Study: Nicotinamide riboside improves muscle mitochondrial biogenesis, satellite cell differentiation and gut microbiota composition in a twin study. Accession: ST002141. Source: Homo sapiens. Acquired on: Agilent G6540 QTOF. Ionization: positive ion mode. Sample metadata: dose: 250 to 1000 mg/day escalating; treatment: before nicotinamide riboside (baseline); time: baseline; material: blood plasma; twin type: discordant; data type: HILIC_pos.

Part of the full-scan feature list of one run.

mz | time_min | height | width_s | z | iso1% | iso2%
716.347 | 0.84 | 8.9e2 | 5 | - | - | -
203.065 | 0.84 | 8.2e2 | 15 | - | - | -
541.449 | 0.84 | 7.8e2 | 8 | - | - | -
137.114 | 0.84 | 5.8e2 | 9 | - | - | -
142.097 | 0.84 | 5.2e2 | 10 | - | - | -
311.183 | 0.84 | 4.8e2 | 4 | - | - | -
171.152 | 0.84 | 4.1e2 | 4 | - | - | -
346.134 | 0.84 | 4.1e2 | 4 | - | - | -
883.436 | 0.84 | 3.9e2 | 6 | - | - | -
384.276 | 0.85 | 1.7e3 | 5 | 1 | 28 | -
282.280 | 0.85 | 1.1e3 | 4 | - | - | -
249.134 | 0.85 | 1.0e3 | 2 | - | - | -
490.354 | 0.85 | 6.3e2 | 4 | - | - | -
600.255 | 0.85 | 5.4e2 | 6 | - | - | -
385.349 | 0.85 | 5.2e2 | 15 | - | - | -
440.383 | 0.85 | 5.2e2 | 34 | - | - | -
172.169 | 0.85 | 4.5e2 | 5 | - | - | -
381.341 | 0.85 | 4.3e2 | 7 | - | - | -
223.118 | 0.86 | 2.0e3 | 2 | - | - | -
105.954 | 0.86 | 1.5e3 | 20 | - | - | -
399.358 | 0.86 | 1.1e3 | 2 | - | - | -
199.127 | 0.86 | 8.0e2 | 3 | - | - | -
162.128 | 0.86 | 7.7e2 | 18 | - | - | -
720.344 | 0.86 | 7.3e2 | 5 | - | - | -
322.285 | 0.86 | 7.0e2 | 12 | - | - | -
195.186 | 0.86 | 5.9e2 | 13 | - | - | -
239.081 | 0.86 | 5.8e2 | 7 | - | - | -
354.336 | 0.86 | 4.9e2 | 7 | - | - | -
199.179 | 0.86 | 4.6e2 | 5 | - | - | -
227.175 | 0.87 | 1.8e3 | 7 | - | - | -
194.118 | 0.87 | 1.2e3 | 20 | - | - | -
391.342 | 0.87 | 7.8e2 | 29 | - | - | -
122.081 | 0.87 | 6.7e2 | 14 | - | - | -
243.207 | 0.87 | 6.6e2 | 8 | - | - | -
466.355 | 0.87 | 6.6e2 | 3 | - | - | -
372.273 | 0.87 | 5.3e2 | 10 | - | - | -
344.228 | 0.87 | 4.0e2 | 3 | - | - | -
138.092 | 0.89 | 2.1e3 | 3 | - | - | -
442.352 | 0.89 | 2.0e3 | 4 | - | - | -
444.369 | 0.89 | 1.6e3 | 4 | - | - | -
299.139 | 0.89 | 1.0e3 | 3 | - | - | -
218.077 | 0.89 | 8.3e2 | 12 | - | - | -
247.107 | 0.89 | 5.1e2 | 5 | - | - | -
172.097 | 0.89 | 4.1e2 | 6 | - | - | -
145.076 | 0.89 | 3.9e2 | 4 | - | - | -
96.044 | 0.90 | 1.8e3 | 2 | - | - | -
428.337 | 0.90 | 9.6e2 | 17 | - | - | -
102.091 | 0.90 | 9.3e2 | 2 | - | - | -
309.296 | 0.90 | 5.1e2 | 12 | - | - | -
206.190 | 0.90 | 4.0e2 | 6 | - | - | -
157.138 | 0.91 | 9.9e2 | 4 | - | - | -
336.218 | 0.91 | 9.2e2 | 2 | - | - | -
378.197 | 0.91 | 9.0e2 | 3 | - | - | -
59.060 | 0.91 | 5.9e2 | 6 | - | - | -
289.293 | 0.91 | 5.8e2 | 11 | - | - | -
805.619 | 0.92 | 1.8e3 | 5 | - | - | -
167.057 | 0.92 | 1.1e3 | 2 | - | - | -
391.286 | 0.92 | 1.1e3 | 16 | - | - | -
755.361 | 0.92 | 1.0e3 | 4 | 1 | 51 | -
492.342 | 0.92 | 9.3e2 | 2 | - | - | -
456.333 | 0.92 | 9.2e2 | 4 | - | - | -
287.234 | 0.92 | 6.1e2 | 6 | - | - | -
601.473 | 0.92 | 6.0e2 | 10 | - | - | -
453.349 | 0.92 | 5.4e2 | 7 | - | - | -
136.050 | 0.92 | 5.3e2 | 6 | - | - | -
849.625 | 0.92 | 4.7e2 | 4 | - | - | -
139.049 | 0.92 | 4.7e2 | 3 | - | - | -
89.060 | 0.92 | 4.2e2 | 10 | - | - | -
192.139 | 0.93 | 2.0e3 | 10 | - | - | -
738.354 | 0.93 | 1.9e3 | 4 | 1 | 53 | 24
371.327 | 0.93 | 1.5e3 | 4 | - | - | -
301.118 | 0.93 | 1.4e3 | 12 | - | - | -
527.434 | 0.93 | 1.3e3 | 40 | - | - | -
213.125 | 0.93 | 1.2e3 | 4 | - | - | -
833.649 | 0.93 | 1.2e3 | 6 | - | - | -
803.606 | 0.93 | 1.1e3 | 5 | 1 | 62 | -
440.336 | 0.93 | 8.6e2 | 3 | - | - | -
229.199 | 0.93 | 8.4e2 | 17 | - | - | -
378.327 | 0.93 | 7.7e2 | 18 | - | - | -
453.342 | 0.93 | 6.7e2 | 7 | - | - | -
462.321 | 0.93 | 6.5e2 | 15 | - | - | -
166.122 | 0.93 | 5.0e2 | 8 | - | - | -
414.321 | 0.94 | 2.3e3 | 4 | 1 | 35 | -
416.337 | 0.94 | 1.9e3 | 3 | - | - | -
321.217 | 0.94 | 1.2e3 | 4 | - | - | -
312.326 | 0.94 | 1.1e3 | 31 | - | - | -
216.196 | 0.94 | 7.8e2 | 6 | - | - | -
777.591 | 0.94 | 7.8e2 | 6 | - | - | -
707.596 | 0.94 | 7.0e2 | 5 | - | - | -
148.112 | 0.94 | 7.0e2 | 6 | - | - | -
351.330 | 0.94 | 6.4e2 | 43 | - | - | -
835.661 | 0.94 | 6.1e2 | 5 | - | - | -
364.143 | 0.94 | 6.1e2 | 9 | - | - | -
372.346 | 0.94 | 4.0e2 | 2 | - | - | -
781.619 | 0.95 | 2.0e3 | 5 | - | - | -
771.635 | 0.95 | 1.8e3 | 4 | 1 | 47 | -
779.605 | 0.95 | 1.4e3 | 4 | - | - | -
243.134 | 0.95 | 9.2e2 | 9 | - | - | -
357.279 | 0.95 | 7.7e2 | 4 | - | - | -
109.076 | 0.95 | 6.8e2 | 7 | - | - | -
428.383 | 0.95 | 6.0e2 | 12 | - | - | -
430.315 | 0.95 | 4.6e2 | 4 | - | - | -
827.676 | 0.95 | 4.3e2 | 4 | - | - | -
490.228 | 0.96 | 1.7e3 | 4 | - | - | -
132.102 | 0.96 | 1.6e3 | 40 | - | - | -
143.118 | 0.96 | 1.2e3 | 18 | - | - | -
326.197 | 0.96 | 1.2e3 | 3 | - | - | -
200.165 | 0.96 | 6.3e2 | 17 | - | - | -
365.344 | 0.96 | 4.8e2 | 10 | - | - | -
90.935 | 0.96 | 4.7e2 | 12 | - | - | -
209.164 | 0.96 | 4.3e2 | 9 | - | - | -
308.294 | 0.97 | 1.8e3 | 37 | - | - | -
114.055 | 0.97 | 1.2e3 | 15 | - | - | -
451.163 | 0.97 | 1.1e3 | 4 | - | - | -
157.134 | 0.97 | 7.0e2 | 9 | - | - | -
346.131 | 0.97 | 6.8e2 | 6 | - | - | -
538.537 | 0.97 | 5.7e2 | 15 | - | - | -
327.199 | 0.97 | 5.5e2 | 2 | - | - | -
290.105 | 0.97 | 4.4e2 | 8 | - | - | -
356.242 | 0.98 | 1.2e3 | 6 | - | - | -
753.589 | 0.98 | 1.1e3 | 5 | 1 | 62 | -
266.224 | 0.98 | 9.3e2 | 6 | - | - | -
210.158 | 0.98 | 7.3e2 | 15 | - | - | -
308.183 | 0.98 | 6.5e2 | 4 | - | - | -
319.282 | 0.98 | 6.3e2 | 4 | - | - | -
615.492 | 0.98 | 3.9e2 | 9 | - | - | -
274.185 | 0.99 | 2.1e3 | 3 | - | - | -
384.347 | 0.99 | 1.6e3 | 19 | - | - | -
744.600 | 0.99 | 1.1e3 | 7 | - | - | -
337.142 | 0.99 | 1.0e3 | 13 | - | - | -
338.144 | 0.99 | 8.9e2 | 2 | - | - | -
565.564 | 0.99 | 7.5e2 | 5 | - | - | -
266.104 | 0.99 | 4.7e2 | 3 | - | - | -
172.097 | 0.99 | 3.9e2 | 14 | - | - | -
751.573 | 1.00 | 1.4e3 | 4 | 1 | 50 | -
331.238 | 1.00 | 1.2e3 | 4 | - | - | -
381.341 | 1.00 | 7.7e2 | 7 | - | - | -
195.148 | 1.00 | 7.3e2 | 8 | - | - | -
678.562 | 1.00 | 7.3e2 | 5 | - | - | -
746.611 | 1.00 | 6.6e2 | 6 | - | - | -
144.138 | 1.01 | 2.0e3 | 3 | - | - | -
100.112 | 1.01 | 7.8e2 | 7 | - | - | -
178.160 | 1.01 | 3.8e2 | 4 | - | - | -
111.091 | 1.02 | 7.7e2 | 20 | - | - | -
767.546 | 1.02 | 7.3e2 | 7 | - | - | -
322.286 | 1.02 | 6.1e2 | 8 | - | - | -
830.433 | 1.02 | 5.8e2 | 4 | - | - | -
168.138 | 1.02 | 5.2e2 | 4 | - | - | -
262.254 | 1.02 | 4.6e2 | 13 | - | - | -
1434.164 | 1.02 | 4.4e2 | 4 | - | - | -
1432.156 | 1.03 | 9.8e2 | 2 | - | - | -
409.372 | 1.03 | 8.8e2 | 19 | - | - | -
793.465 | 1.03 | 7.6e2 | 5 | 1 | 67 | 66
173.165 | 1.03 | 6.7e2 | 4 | - | - | -
1430.139 | 1.03 | 6.6e2 | 2 | 1 | 60 | -
1461.138 | 1.03 | 5.1e2 | 4 | 1 | 63 | -
590.446 | 1.03 | 4.9e2 | 5 | - | - | -
384.275 | 1.04 | 2.2e3 | 3 | - | - | -
288.290 | 1.04 | 2.0e3 | 23 | - | - | -
792.460 | 1.04 | 9.4e2 | 5 | - | - | -
1402.108 | 1.04 | 7.1e2 | 4 | 1 | 106 | -
1485.134 | 1.04 | 4.2e2 | 4 | - | - | -
1487.136 | 1.04 | 4.0e2 | 3 | 1 | 55 | -
1404.125 | 1.05 | 2.3e3 | 4 | 1 | 87 | -
741.530 | 1.05 | 2.3e3 | 6 | 1 | 52 | 29
274.202 | 1.05 | 2.0e3 | 4 | 1 | 22 | -
699.542 | 1.05 | 1.9e3 | 6 | 1 | 42 | -
227.128 | 1.05 | 1.2e3 | 4 | - | - | -
102.067 | 1.05 | 9.4e2 | 2 | - | - | -
237.232 | 1.05 | 6.6e2 | 23 | - | - | -
176.142 | 1.05 | 4.2e2 | 9 | - | - | -
1392.124 | 1.05 | 3.8e2 | 2 | 1 | 85 | -
105.033 | 1.06 | 1.2e3 | 3 | - | - | -
779.536 | 1.06 | 1.2e3 | 4 | - | - | -
312.158 | 1.06 | 7.4e2 | 17 | - | - | -
935.544 | 1.06 | 6.4e2 | 2 | - | - | -
803.666 | 1.06 | 4.2e2 | 4 | - | - | -
687.542 | 1.07 | 2.3e3 | 4 | 1 | 63 | -
723.541 | 1.07 | 1.6e3 | 7 | 1 | 47 | -
739.515 | 1.07 | 1.3e3 | 6 | 1 | 58 | -
1378.108 | 1.07 | 9.0e2 | 3 | 1 | 67 | -
707.490 | 1.07 | 8.3e2 | 12 | - | - | -
273.218 | 1.07 | 8.2e2 | 4 | - | - | -
513.817 | 1.07 | 8.2e2 | 12 | - | - | -
713.495 | 1.07 | 7.8e2 | 5 | - | - | -
1376.090 | 1.07 | 6.8e2 | 3 | - | - | -
828.436 | 1.07 | 5.5e2 | 6 | - | - | -
581.568 | 1.07 | 5.2e2 | 4 | - | - | -
753.519 | 1.07 | 4.9e2 | 5 | - | - | -
300.206 | 1.07 | 4.2e2 | 7 | - | - | -
356.190 | 1.08 | 1.4e3 | 4 | - | - | -
584.473 | 1.08 | 1.3e3 | 39 | 1 | 44 | -
562.423 | 1.08 | 8.5e2 | 2 | - | - | -
615.485 | 1.08 | 7.0e2 | 21 | - | - | -
573.849 | 1.08 | 6.8e2 | 7 | - | - | -
708.497 | 1.08 | 6.5e2 | 29 | - | - | -
732.549 | 1.08 | 5.0e2 | 12 | - | - | -
672.524 | 1.08 | 5.0e2 | 4 | - | - | -
791.455 | 1.08 | 4.1e2 | 4 | - | - | -
713.501 | 1.09 | 8.8e2 | 6 | 1 | 47 | -
382.261 | 1.09 | 8.4e2 | 2 | - | - | -
113.107 | 1.09 | 6.4e2 | 8 | - | - | -
697.526 | 1.10 | 1.3e3 | 4 | 1 | 41 | -
360.228 | 1.10 | 1.1e3 | 4 | - | - | -
248.169 | 1.10 | 1.0e3 | 4 | - | - | -
271.203 | 1.10 | 6.6e2 | 9 | - | - | -
692.566 | 1.10 | 6.0e2 | 4 | - | - | -
408.328 | 1.10 | 5.3e2 | 7 | - | - | -
372.273 | 1.10 | 5.1e2 | 18 | - | - | -
800.408 | 1.10 | 5.0e2 | 2 | - | - | -
371.252 | 1.10 | 4.8e2 | 2 | - | - | -
214.181 | 1.10 | 4.3e2 | 4 | - | - | -
377.187 | 1.11 | 1.5e3 | 3 | 1 | 38 | -
370.250 | 1.11 | 1.1e3 | 4 | - | - | -
331.233 | 1.11 | 6.7e2 | 6 | - | - | -
199.084 | 1.11 | 6.6e2 | 2 | - | - | -
659.513 | 1.11 | 5.4e2 | 7 | - | - | -
718.586 | 1.11 | 4.6e2 | 4 | - | - | -
347.313 | 1.11 | 4.0e2 | 18 | - | - | -
337.323 | 1.11 | 3.9e2 | 6 | - | - | -
899.635 | 1.12 | 1.8e3 | 3 | 1 | 45 | -
330.228 | 1.12 | 1.7e3 | 5 | - | - | -
143.122 | 1.12 | 1.1e3 | 4 | - | - | -
285.298 | 1.12 | 8.0e2 | 15 | - | - | -
481.363 | 1.12 | 6.8e2 | 5 | - | - | -
454.376 | 1.12 | 5.3e2 | 7 | - | - | -
366.372 | 1.12 | 4.6e2 | 9 | - | - | -
199.130 | 1.13 | 1.1e3 | 18 | - | - | -
628.497 | 1.13 | 7.1e2 | 29 | - | - | -
195.149 | 1.13 | 6.9e2 | 15 | - | - | -
242.222 | 1.13 | 6.9e2 | 7 | - | - | -
322.282 | 1.13 | 6.5e2 | 5 | - | - | -
282.279 | 1.13 | 6.4e2 | 16 | - | - | -
378.322 | 1.13 | 5.9e2 | 4 | - | - | -
122.081 | 1.13 | 4.9e2 | 9 | - | - | -
223.217 | 1.13 | 4.3e2 | 22 | - | - | -
170.127 | 1.13 | 4.0e2 | 6 | - | - | -
90.935 | 1.13 | 3.9e2 | 7 | - | - | -
645.496 | 1.14 | 1.2e3 | 4 | - | - | -
568.293 | 1.14 | 6.7e2 | 7 | - | - | -
182.986 | 1.14 | 5.9e2 | 6 | - | - | -
484.407 | 1.14 | 4.7e2 | 7 | - | - | -
128.106 | 1.14 | 3.9e2 | 5 | - | - | -
272.187 | 1.15 | 1.8e3 | 4 | - | - | -
170.060 | 1.15 | 7.7e2 | 2 | - | - | -
273.189 | 1.15 | 7.4e2 | 3 | - | - | -
363.307 | 1.15 | 5.8e2 | 5 | - | - | -
243.209 | 1.15 | 5.2e2 | 10 | - | - | -
280.239 | 1.15 | 5.2e2 | 8 | - | - | -
340.349 | 1.15 | 4.5e2 | 6 | - | - | -
209.162 | 1.15 | 4.1e2 | 6 | - | - | -
626.301 | 1.16 | 1.4e3 | 2 | 1 | 21 | -
297.253 | 1.16 | 1.3e3 | 5 | - | - | -
515.410 | 1.16 | 7.6e2 | 10 | - | - | -
285.185 | 1.16 | 6.6e2 | 5 | - | - | -
388.254 | 1.16 | 4.6e2 | 10 | - | - | -
105.953 | 1.17 | 1.4e3 | 14 | - | - | -
174.149 | 1.17 | 1.1e3 | 3 | - | - | -
64.015 | 1.17 | 5.8e2 | 8 | - | - | -
74.096 | 1.17 | 5.4e2 | 21 | - | - | -
262.253 | 1.17 | 4.4e2 | 16 | - | - | -
572.370 | 1.18 | 1.5e3 | 4 | 1 | 49 | -
100.076 | 1.18 | 1.2e3 | 3 | - | - | -
336.317 | 1.18 | 1.1e3 | 16 | - | - | -
116.107 | 1.18 | 8.8e2 | 3 | - | - | -
181.061 | 1.18 | 5.9e2 | 3 | - | - | -
125.090 | 1.18 | 5.1e2 | 3 | - | - | -
122.055 | 1.18 | 5.0e2 | 15 | - | - | -
243.205 | 1.18 | 4.8e2 | 15 | - | - | -
319.285 | 1.18 | 4.8e2 | 10 | - | - | -
155.117 | 1.18 | 4.6e2 | 5 | - | - | -
302.196 | 1.19 | 1.7e3 | 3 | - | - | -
538.387 | 1.19 | 1.2e3 | 4 | 1 | 45 | -
398.374 | 1.19 | 8.8e2 | 15 | - | - | -
346.258 | 1.19 | 7.7e2 | 4 | - | - | -
243.134 | 1.19 | 7.2e2 | 7 | - | - | -
356.243 | 1.19 | 5.4e2 | 4 | - | - | -
385.351 | 1.19 | 5.3e2 | 13 | - | - | -
746.566 | 1.19 | 4.8e2 | 4 | - | - | -
100.111 | 1.19 | 4.1e2 | 4 | - | - | -
619.481 | 1.20 | 1.4e3 | 4 | - | - | -
582.297 | 1.20 | 8.3e2 | 3 | - | - | -
676.285 | 1.20 | 6.9e2 | 4 | - | - | -
633.227 | 1.20 | 4.4e2 | 2 | - | - | -
710.205 | 1.20 | 3.9e2 | 13 | - | - | -
566.323 | 1.21 | 1.9e3 | 4 | - | - | -
613.257 | 1.21 | 1.2e3 | 2 | - | - | -
536.372 | 1.21 | 1.1e3 | 4 | - | - | -
606.451 | 1.21 | 1.1e3 | 4 | - | - | -
213.196 | 1.21 | 7.7e2 | 12 | - | - | -
156.113 | 1.21 | 6.7e2 | 4 | - | - | -
229.199 | 1.21 | 6.4e2 | 10 | - | - | -
538.535 | 1.21 | 5.2e2 | 8 | - | - | -
195.186 | 1.21 | 5.1e2 | 27 | - | - | -
142.097 | 1.21 | 4.9e2 | 8 | - | - | -
346.132 | 1.21 | 4.0e2 | 6 | - | - | -
133.077 | 1.21 | 3.9e2 | 7 | - | - | -
234.097 | 1.21 | 3.8e2 | 7 | - | - | -
562.326 | 1.22 | 2.1e3 | 3 | - | - | -
227.175 | 1.22 | 1.8e3 | 15 | - | - | -
402.284 | 1.22 | 1.4e3 | 2 | - | - | -
1089.687 | 1.22 | 1.2e3 | 3 | - | - | -
1091.701 | 1.22 | 1.1e3 | 3 | - | - | -
623.289 | 1.22 | 6.2e2 | 2 | 1 | 60 | -
218.078 | 1.22 | 5.2e2 | 7 | - | - | -
283.175 | 1.22 | 4.8e2 | 10 | - | - | -
584.312 | 1.22 | 4.7e2 | 4 | - | - | -
429.340 | 1.22 | 3.8e2 | 5 | - | - | -
504.342 | 1.23 | 1.7e3 | 6 | 1 | 36 | -
732.342 | 1.23 | 8.8e2 | 3 | - | - | -
615.262 | 1.23 | 5.3e2 | 4 | - | - | -
618.477 | 1.23 | 5.3e2 | 5 | - | - | -
1024.680 | 1.23 | 5.2e2 | 2 | - | - | -
484.390 | 1.23 | 4.2e2 | 7 | - | - | -
194.118 | 1.24 | 1.5e3 | 18 | - | - | -
453.397 | 1.24 | 1.1e3 | 13 | - | - | -
621.272 | 1.24 | 9.6e2 | 3 | - | - | -
959.679 | 1.24 | 6.3e2 | 2 | - | - | -
290.284 | 1.24 | 4.4e2 | 13 | - | - | -
344.230 | 1.24 | 3.9e2 | 9 | - | - | -
560.310 | 1.25 | 2.3e3 | 4 | 1 | 44 | -
593.333 | 1.25 | 2.2e3 | 4 | - | - | -
212.143 | 1.25 | 1.2e3 | 14 | - | - | -
611.244 | 1.25 | 9.2e2 | 4 | - | - | -
580.433 | 1.25 | 9.1e2 | 4 | - | - | -
234.224 | 1.25 | 5.9e2 | 15 | - | - | -
168.123 | 1.25 | 5.9e2 | 12 | - | - | -
665.459 | 1.25 | 5.3e2 | 12 | - | - | -
210.159 | 1.25 | 5.1e2 | 6 | - | - | -
721.582 | 1.25 | 4.8e2 | 4 | - | - | -
585.476 | 1.25 | 4.7e2 | 22 | - | - | -
600.393 | 1.25 | 4.2e2 | 4 | - | - | -
258.170 | 1.26 | 2.1e3 | 2 | - | - | -
578.416 | 1.26 | 1.6e3 | 4 | 1 | 28 | -
1031.700 | 1.26 | 1.3e3 | 3 | 1 | 53 | -
596.364 | 1.26 | 1.2e3 | 4 | - | - | -
719.568 | 1.26 | 9.9e2 | 7 | 1 | 48 | -
591.318 | 1.26 | 8.6e2 | 4 | - | - | -
333.300 | 1.26 | 8.4e2 | 18 | - | - | -
378.327 | 1.26 | 7.3e2 | 16 | - | - | -
1029.687 | 1.27 | 2.2e3 | 3 | - | - | -
609.228 | 1.27 | 1.0e3 | 3 | - | - | -
717.553 | 1.27 | 9.7e2 | 5 | 1 | 48 | -
336.315 | 1.27 | 8.3e2 | 5 | - | - | -
1027.671 | 1.27 | 5.0e2 | 2 | - | - | -
502.328 | 1.28 | 2.2e3 | 4 | 1 | 28 | -
1061.654 | 1.28 | 1.4e3 | 3 | - | - | -
619.257 | 1.28 | 1.1e3 | 2 | - | - | -
598.386 | 1.28 | 9.8e2 | 4 | - | - | -
408.330 | 1.28 | 5.5e2 | 4 | - | - | -
237.234 | 1.28 | 4.2e2 | 5 | - | - | -
528.434 | 1.28 | 4.2e2 | 19 | - | - | -
1005.688 | 1.29 | 1.5e3 | 3 | - | - | -
590.453 | 1.29 | 1.3e3 | 3 | 1 | 43 | -
466.328 | 1.29 | 1.1e3 | 4 | - | - | -
1535.003 | 1.29 | 7.8e2 | 3 | 1 | 78 | -
644.496 | 1.29 | 7.2e2 | 12 | - | - | -
234.221 | 1.29 | 5.9e2 | 5 | - | - | -
1055.639 | 1.29 | 5.9e2 | 3 | 1 | 64 | -
162.128 | 1.29 | 5.8e2 | 14 | - | - | -
309.298 | 1.29 | 5.2e2 | 7 | - | - | -
710.198 | 1.29 | 4.7e2 | 4 | - | - | -
218.078 | 1.29 | 4.3e2 | 4 | - | - | -
1301.899 | 1.29 | 4.3e2 | 4 | - | - | -
566.452 | 1.30 | 1.5e3 | 5 | - | - | -
595.257 | 1.30 | 1.2e3 | 3 | 1 | 49 | -
128.082 | 1.30 | 1.2e3 | 2 | - | - | -
1512.004 | 1.30 | 1.1e3 | 2 | - | - | -
1253.900 | 1.30 | 9.6e2 | 3 | 1 | 57 | -
615.487 | 1.30 | 7.9e2 | 18 | - | - | -
1044.579 | 1.30 | 7.8e2 | 4 | - | - | -
1277.904 | 1.30 | 7.3e2 | 4 | 1 | 56 | 69
976.678 | 1.30 | 5.9e2 | 3 | - | - | -
300.201 | 1.30 | 4.4e2 | 11 | - | - | -
601.268 | 1.30 | 4.2e2 | 4 | - | - | -
585.229 | 1.31 | 6.8e2 | 3 | - | - | -
574.318 | 1.31 | 6.5e2 | 4 | - | - | -
313.274 | 1.31 | 5.8e2 | 3 | - | - | -
109.076 | 1.31 | 5.2e2 | 6 | - | - | -
592.333 | 1.31 | 3.9e2 | 4 | - | - | -
590.322 | 1.32 | 1.2e3 | 2 | - | - | -
1086.660 | 1.32 | 6.0e2 | 6 | - | - | -
688.524 | 1.32 | 4.0e2 | 4 | - | - | -
582.297 | 1.33 | 1.2e3 | 3 | - | - | -
1137.683 | 1.33 | 1.1e3 | 2 | - | - | -
217.015 | 1.33 | 1.0e3 | 7 | - | - | -
292.157 | 1.33 | 9.7e2 | 3 | - | - | -
590.383 | 1.33 | 7.6e2 | 2 | - | - | -
356.193 | 1.33 | 4.3e2 | 4 | - | - | -
562.328 | 1.34 | 1.7e3 | 4 | - | - | -
562.423 | 1.34 | 6.9e2 | 4 | - | - | -
185.164 | 1.34 | 3.9e2 | 5 | - | - | -
59.060 | 1.35 | 2.3e3 | 4 | - | - | -
136.049 | 1.35 | 1.3e3 | 4 | - | - | -
336.310 | 1.35 | 5.7e2 | 5 | - | - | -
206.191 | 1.35 | 3.9e2 | 6 | - | - | -
72.044 | 1.36 | 7.6e2 | 4 | - | - | -
1572.101 | 1.36 | 7.1e2 | 2 | - | - | -
152.023 | 1.36 | 6.5e2 | 3 | - | - | -
416.305 | 1.36 | 6.1e2 | 4 | - | - | -
